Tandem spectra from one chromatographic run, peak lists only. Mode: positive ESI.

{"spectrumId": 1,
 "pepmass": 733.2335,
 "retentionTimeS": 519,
 "peak_mz": [731.5269, 730.4656, 688.4511, 674.4661, 673.4649, 603.3486, 563.3469, 562.3405, 562.1549, 561.3406, 509.2274, 495.2798, 492.3360, 451.2102, 450.2279, 449.2145, 447.2617, 417.2992, 394.1537, 383.1461, 326.2097, 315.9601, 279.0837, 262.0761, 261.0684, 251.0905, 243.9399, 233.0769, 226.9646, 217.1024, 215.0630, 207.1062, 205.0862, 197.1728, 148.9050, 126.9008],
 "I": [44.9, 26.1, 53.7, 44.5, 37.6, 38.1, 29.3, 27.1, 23.4, 100.0, 25.2, 22.0, 23.4, 22.0, 38.5, 32.1, 24.8, 24.8, 27.5, 23.9, 26.1, 22.0, 54.1, 23.9, 45.4, 35.3, 25.7, 30.7, 23.9, 42.2, 23.4, 41.3, 21.6, 23.9, 27.5, 27.1]}

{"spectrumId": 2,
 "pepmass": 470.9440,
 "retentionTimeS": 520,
 "peak_mz": [469.3809, 469.2063, 468.5469, 467.8277, 466.4597, 446.4286, 298.9897, 288.0276, 284.0455, 252.8697, 242.9641, 242.1861, 208.0737, 204.0879, 199.0048, 184.8834, 174.1669, 174.1170, 173.1175, 173.1094, 172.1145, 171.9074, 158.9590, 151.9025, 150.8788, 133.0772, 129.9820, 128.1447, 121.9128, 118.0433, 117.0528, 116.0530],
 "I": [22.6, 9.5, 17.7, 16.9, 11.9, 13.6, 16.9, 17.3, 22.6, 17.7, 17.3, 15.6, 11.1, 16.5, 18.9, 13.6, 9.9, 28.8, 13.2, 16.5, 100.0, 19.3, 14.0, 14.0, 19.3, 16.1, 13.6, 16.9, 11.1, 10.7, 20.6, 63.8]}

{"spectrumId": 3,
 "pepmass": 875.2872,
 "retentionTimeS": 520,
 "peak_mz": [873.6020, 873.5772, 873.5663, 872.6164, 817.5823, 816.5590, 815.5687, 814.5700, 813.5588, 755.5293, 704.4189, 703.4264, 643.4232, 590.3515, 537.3739, 439.1330, 372.1812, 323.1073, 321.1725, 305.1143, 303.1766, 288.1594, 287.0817, 265.9585, 261.1116, 259.0916, 254.1246, 253.1546, 238.1547, 226.9498, 218.1102, 217.1024, 213.1407, 213.0957, 211.1227, 187.0711],
 "I": [37.0, 23.8, 35.2, 28.8, 15.1, 15.1, 15.1, 19.0, 42.1, 16.4, 17.2, 23.3, 14.8, 17.2, 16.4, 17.5, 16.9, 26.5, 15.3, 21.2, 16.1, 20.6, 22.0, 20.6, 22.5, 40.5, 15.3, 14.8, 15.9, 50.0, 19.3, 100.0, 37.6, 19.3, 26.2, 30.4]}

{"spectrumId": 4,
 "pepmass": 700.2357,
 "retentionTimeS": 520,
 "peak_mz": [641.4570, 640.4529, 588.3544, 584.4225, 584.3844, 529.3312, 528.3301, 476.2113, 472.2625, 417.2023, 416.2027, 398.1920, 321.1577, 320.1494, 317.1694, 311.2914, 302.1382, 292.1529, 284.1276, 275.1487, 274.1452, 261.1127, 257.1350, 256.1329, 246.1503, 229.1244, 228.1380, 226.9503, 219.1329, 218.1473, 201.1240, 200.1434, 173.0579, 165.0521, 150.1295, 150.0931],
 "I": [30.9, 52.6, 28.5, 8.9, 11.6, 21.5, 47.4, 13.4, 12.8, 10.0, 35.6, 9.0, 10.9, 100.0, 8.6, 11.5, 29.2, 21.0, 16.3, 9.4, 50.6, 9.4, 11.7, 30.3, 36.5, 18.5, 20.1, 14.6, 13.4, 10.2, 13.6, 16.1, 11.5, 8.8, 8.8, 8.7]}

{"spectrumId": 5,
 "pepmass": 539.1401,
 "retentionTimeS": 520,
 "peak_mz": [537.6120, 537.3870, 537.3297, 537.2421, 517.3127, 516.3128, 500.9750, 499.3236, 498.2811, 497.2785, 496.9293, 495.7809, 469.1075, 442.2205, 441.2180, 438.8457, 431.3934, 416.9810, 379.2023, 369.2305, 356.2028, 342.2997, 300.1578, 297.1002, 292.1091, 291.0420, 288.2948, 265.0172, 239.8503, 239.0895, 239.0311, 228.0486, 195.0991, 159.9720, 158.9632, 151.0428],
 "I": [6.4, 32.6, 14.3, 8.5, 6.8, 7.2, 6.4, 8.3, 49.5, 100.0, 6.4, 9.0, 9.8, 9.2, 32.6, 8.7, 6.8, 7.2, 10.9, 8.1, 10.9, 7.3, 9.2, 8.3, 9.6, 8.1, 8.1, 9.0, 9.4, 7.3, 7.9, 6.6, 6.6, 7.3, 7.9, 7.5]}

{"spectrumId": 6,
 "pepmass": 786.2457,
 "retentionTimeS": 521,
 "peak_mz": [727.5139, 726.4886, 666.4669, 615.3817, 614.3628, 565.2996, 554.3443, 373.2225, 361.2101, 347.1700, 346.1671, 328.1500, 318.1665, 300.1577, 282.1436, 256.1798, 254.1510, 226.9521, 124.0874, 123.0962, 122.0963, 107.0718],
 "I": [7.3, 10.5, 7.1, 5.9, 4.2, 6.5, 4.6, 4.8, 5.3, 4.1, 8.5, 6.3, 7.3, 9.6, 7.8, 4.5, 11.6, 6.1, 10.5, 16.1, 100.0, 7.1]}

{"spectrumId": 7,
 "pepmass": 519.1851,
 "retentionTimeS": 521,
 "peak_mz": [517.3697, 517.2041, 516.3840, 510.4773, 479.0661, 475.3747, 463.2974, 462.9419, 457.1276, 420.3286, 409.3511, 409.2383, 408.2449, 407.2367, 407.1071, 403.7208, 385.1728, 364.1767, 363.1805, 349.1869, 347.2259, 314.7940, 307.1049, 305.9162, 299.0348, 296.1164, 295.1161, 279.1261, 278.1427, 259.1722, 255.1157, 251.0432, 227.0248, 207.1762, 195.9897, 139.0529],
 "I": [31.8, 10.5, 22.6, 12.4, 15.2, 10.2, 11.3, 9.9, 13.5, 13.8, 9.7, 10.8, 23.5, 100.0, 11.1, 11.9, 14.9, 10.8, 16.6, 9.1, 9.1, 13.3, 16.6, 9.1, 11.3, 9.1, 18.5, 11.9, 13.0, 9.4, 9.9, 13.0, 13.5, 10.2, 13.8, 10.2]}

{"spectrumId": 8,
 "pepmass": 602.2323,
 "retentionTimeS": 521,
 "peak_mz": [600.4974, 600.4219, 599.8685, 599.3973, 553.3467, 545.3850, 493.2699, 491.3427, 490.3152, 489.2877, 488.2961, 433.2912, 433.2527, 385.1555, 378.1878, 337.1967, 321.1360, 281.1392, 276.1249, 247.1049, 243.9364, 226.9438, 225.0730, 201.7943, 197.9731, 193.1181, 183.0587, 169.0438, 168.9378, 161.0617, 158.9670, 153.1488, 151.0672, 133.0664, 129.9889, 105.0659],
 "I": [23.9, 46.8, 25.0, 24.5, 26.1, 70.2, 58.0, 32.4, 72.9, 23.9, 35.6, 33.0, 47.9, 26.6, 59.0, 23.9, 29.8, 68.6, 26.6, 28.2, 23.4, 26.6, 100.0, 27.1, 35.1, 24.5, 22.9, 23.9, 30.9, 27.7, 22.3, 25.0, 22.3, 23.4, 28.2, 29.3]}

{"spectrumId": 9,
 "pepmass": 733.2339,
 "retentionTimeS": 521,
 "peak_mz": [731.4721, 689.4996, 688.4408, 674.4625, 673.4655, 623.4009, 622.3915, 621.3608, 562.3394, 561.3287, 520.3348, 495.2657, 450.2514, 449.2101, 447.0895, 417.2875, 386.1834, 311.9331, 298.9074, 280.0936, 279.0835, 261.0725, 252.9016, 234.0873, 233.0773, 232.1758, 226.9464, 223.0924, 217.0916, 206.0904, 187.0733, 158.9673, 151.0330, 146.9058, 135.0014, 107.9642],
 "I": [31.6, 26.5, 58.2, 29.6, 44.4, 24.5, 25.5, 72.4, 52.1, 100.0, 27.6, 36.7, 24.0, 58.2, 25.5, 34.2, 25.5, 28.1, 24.0, 39.8, 41.8, 45.4, 25.0, 24.0, 43.9, 27.0, 37.3, 24.5, 35.2, 47.5, 24.5, 31.6, 24.0, 25.5, 28.1, 27.0]}

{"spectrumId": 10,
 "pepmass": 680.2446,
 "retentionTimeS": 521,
 "peak_mz": [678.4744, 678.4294, 677.5471, 664.4590, 663.4669, 662.5089, 642.9273, 608.3978, 607.3874, 571.5521, 553.3338, 552.3308, 551.3285, 551.1671, 530.4186, 519.3588, 497.2742, 496.2643, 495.2651, 441.2209, 440.2024, 439.2021, 433.8690, 398.0660, 385.1417, 384.1403, 383.1366, 353.0020, 327.0755, 317.7566, 307.1059, 251.0445, 197.0807, 160.1282, 158.9598, 147.1278],
 "I": [9.2, 11.3, 6.2, 16.1, 16.1, 5.8, 5.8, 18.8, 50.8, 5.9, 6.2, 25.8, 54.2, 9.4, 5.8, 25.1, 9.6, 31.3, 100.0, 7.2, 16.8, 77.0, 7.0, 6.8, 5.8, 12.5, 25.6, 5.9, 12.6, 6.7, 9.1, 6.2, 7.2, 6.1, 13.6, 6.0]}

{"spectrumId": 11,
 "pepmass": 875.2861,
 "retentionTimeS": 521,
 "peak_mz": [873.6276, 872.6168, 872.5408, 815.5688, 814.5797, 813.5901, 813.5489, 755.6089, 507.3119, 471.0967, 374.1382, 362.9301, 361.9089, 323.2725, 323.1129, 318.9960, 305.1049, 304.3378, 291.1555, 277.1060, 265.9630, 264.0849, 252.1804, 226.9489, 222.0769, 217.1023, 216.9178, 216.1374, 215.1527, 213.2418, 213.1358, 179.1295, 175.9657, 172.1079, 166.9491, 158.9638],
 "I": [11.2, 15.4, 7.1, 14.4, 6.8, 13.9, 9.5, 5.3, 6.1, 7.8, 5.7, 6.9, 5.2, 5.1, 17.3, 5.2, 8.7, 6.1, 5.2, 10.4, 5.4, 5.2, 6.5, 7.5, 5.7, 100.0, 5.1, 6.2, 6.2, 5.4, 5.2, 5.2, 5.6, 9.1, 5.2, 7.0]}

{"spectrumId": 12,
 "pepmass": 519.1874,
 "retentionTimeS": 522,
 "peak_mz": [517.3764, 516.4283, 506.9826, 494.9106, 487.8339, 463.2937, 441.2320, 409.2557, 408.2376, 407.2963, 407.2365, 407.1577, 390.3232, 385.1793, 363.1769, 351.1706, 295.1106, 213.1102, 174.1138, 130.0269, 107.9679],
 "I": [13.3, 5.1, 4.8, 4.2, 4.2, 5.0, 4.1, 6.2, 26.0, 4.2, 100.0, 4.2, 4.2, 6.6, 4.1, 5.4, 13.2, 4.4, 4.6, 4.2, 4.3]}

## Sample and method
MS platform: maXis
Study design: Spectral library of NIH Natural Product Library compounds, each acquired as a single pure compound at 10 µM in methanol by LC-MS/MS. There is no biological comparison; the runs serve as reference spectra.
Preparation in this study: Compounds diluted from 10 mM DMSO stock to 10 µM in methanol; Kinetex C18 column, 7 min water-acetonitrile gradient with 0.1% formic acid; maXis qTOF, positive ESI, data-dependent MS/MS.
Run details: material: natural product library compound MLS001140853; method: Bruker maXis qTOF, positive ESI, C18 reversed phase LC-MS/MS; run type: standard
Dataset: NIH Natural Products Library
